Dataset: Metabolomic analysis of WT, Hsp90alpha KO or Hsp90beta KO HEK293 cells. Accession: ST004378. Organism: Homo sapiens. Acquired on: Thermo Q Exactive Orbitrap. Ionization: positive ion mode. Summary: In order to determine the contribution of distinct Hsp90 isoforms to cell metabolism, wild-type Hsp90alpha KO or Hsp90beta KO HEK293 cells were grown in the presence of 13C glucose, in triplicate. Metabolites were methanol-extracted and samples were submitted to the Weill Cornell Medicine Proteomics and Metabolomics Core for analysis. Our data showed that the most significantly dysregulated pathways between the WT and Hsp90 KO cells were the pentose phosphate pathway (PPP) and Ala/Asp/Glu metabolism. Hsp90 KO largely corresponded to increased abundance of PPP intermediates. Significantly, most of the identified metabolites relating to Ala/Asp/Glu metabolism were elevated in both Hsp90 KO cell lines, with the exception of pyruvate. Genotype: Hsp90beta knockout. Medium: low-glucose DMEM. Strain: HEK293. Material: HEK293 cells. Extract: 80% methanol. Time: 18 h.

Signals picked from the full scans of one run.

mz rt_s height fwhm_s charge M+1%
168.946 1048 4.1e4 17 - -
204.922 1048 4.1e4 20 - -
162.034 1048 4.1e4 87 - -
102.131 1048 3.8e4 5 - -
383.887 1048 2.9e4 20 - -
298.943 1048 2.8e4 62 - -
240.011 1048 2.3e4 110 - -
196.119 1050 1.2e5 5 - -
87.092 1050 4.2e4 7 - -
136.062 1151 4.4e4 8 - -
212.095 1158 2.1e5 6 1 8
124.024 1158 1.9e5 8 1 6
136.062 1158 1.8e5 7 1 9
142.035 1158 1.6e5 8 1 16
158.012 1158 1.4e5 8 - -
142.948 1158 1.3e5 6 - -
200.023 1158 1.3e5 8 1 5
184.045 1158 1.2e5 8 - -
180.978 1158 1.2e5 7 - -
218.984 1158 9.7e4 6 1 2
175.119 1158 8.9e4 7 - -
148.060 1158 8.9e4 7 1 9
263.028 1158 7.6e4 6 - -
222.005 1158 7.3e4 6 - -
241.049 1158 7.3e4 7 1 9
166.052 1158 7.2e4 7 1 8
225.072 1158 7.1e4 7 1 12
206.027 1158 7.0e4 6 - -
118.086 1158 6.6e4 15 - -
104.992 1158 6.6e4 4 - -
203.007 1158 6.5e4 7 - -
263.146 1158 6.4e4 6 - -
206.077 1158 6.3e4 7 - -
222.001 1158 6.1e4 8 - -
222.055 1158 6.1e4 7 1 7
177.958 1158 5.8e4 8 - -
183.061 1158 5.7e4 7 1 11
262.981 1158 5.5e4 7 - -
158.996 1158 5.2e4 8 - -
206.055 1158 4.8e4 7 - -
